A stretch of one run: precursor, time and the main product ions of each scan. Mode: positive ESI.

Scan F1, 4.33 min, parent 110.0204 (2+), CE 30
TALL (above 40% of base peak) | 87.0043, 98.5123, 89.5070, 77.9990
MEDIUM (10-40%) | 110.0204, 113.9640, 131.9746
SHORT (below 10%) | 154.9908, 88.0045, 99.5125

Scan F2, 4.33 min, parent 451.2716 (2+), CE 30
TALL (above 40% of base peak) | 103.0397
MEDIUM (10-40%) | 621.3969, 600.3847, 161.3882, 236.5029, 859.2975

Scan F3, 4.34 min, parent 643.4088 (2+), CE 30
TALL (above 40% of base peak) | 168.7124, 450.9166, 665.6120

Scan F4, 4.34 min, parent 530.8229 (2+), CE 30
TALL (above 40% of base peak) | 123.1174, 184.0978, 585.3773, 282.0655, 202.1087, 394.1917, 677.3697, 877.4753
MEDIUM (10-40%) | 302.1977, 425.7730

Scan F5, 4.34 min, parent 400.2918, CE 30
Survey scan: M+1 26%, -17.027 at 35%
TALL (above 40% of base peak) | 59.0495, 103.0758, 89.0598
MEDIUM (10-40%) | 59.0780, 62.0070

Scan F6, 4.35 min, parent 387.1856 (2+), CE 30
TALL (above 40% of base peak) | 164.0711, 206.0813, 112.0394, 130.0661, 276.1835
MEDIUM (10-40%) | 338.1848, 196.0768, 175.1192, 259.1576, 112.0877

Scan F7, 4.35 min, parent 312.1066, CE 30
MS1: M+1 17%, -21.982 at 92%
TALL (above 40% of base peak) | 312.1062
MEDIUM (10-40%) | 280.0775, 186.9255

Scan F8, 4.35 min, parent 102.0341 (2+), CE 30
TALL (above 40% of base peak) | 79.0181
MEDIUM (10-40%) | 70.0128, 88.0234, 90.5261, 56.9650, 67.5101
SHORT (below 10%) | 81.5207, 59.0606, 58.5048, 61.0075

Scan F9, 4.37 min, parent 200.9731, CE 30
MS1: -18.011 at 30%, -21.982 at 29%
TALL (above 40% of base peak) | 114.9719, 151.9119, 47.0146, 160.9959

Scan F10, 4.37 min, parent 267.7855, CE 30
TALL (above 40% of base peak) | 202.1084, 193.1389, 143.0946
MEDIUM (10-40%) | 145.0501, 152.6136, 224.8077

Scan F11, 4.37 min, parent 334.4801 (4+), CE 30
TALL (above 40% of base peak) | 202.1081, 193.1391
MEDIUM (10-40%) | 143.0947, 302.1984, 284.6836, 288.0312, 245.1497, 284.1870, 345.2413, 184.1340

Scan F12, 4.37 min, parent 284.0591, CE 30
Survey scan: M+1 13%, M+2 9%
TALL (above 40% of base peak) | 261.0430
MEDIUM (10-40%) | 243.0328, 284.0598
SHORT (below 10%) | 173.9979, 262.0450, 187.0058, 174.1436, 179.8026, 225.0226, 198.0355

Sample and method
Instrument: Thermo Orbitrap Exploris 120
Sample: method: positive ion mode; material: sterilized milk culture; group: thermophile; strain: isolate FR1; treatment: thermophilic isolate inoculated, 55 C for 48 hours; chromatography: Reversed phase; ACQUITY UPLC HSS T3 (150 x 2.1mm,1.8um)
Study: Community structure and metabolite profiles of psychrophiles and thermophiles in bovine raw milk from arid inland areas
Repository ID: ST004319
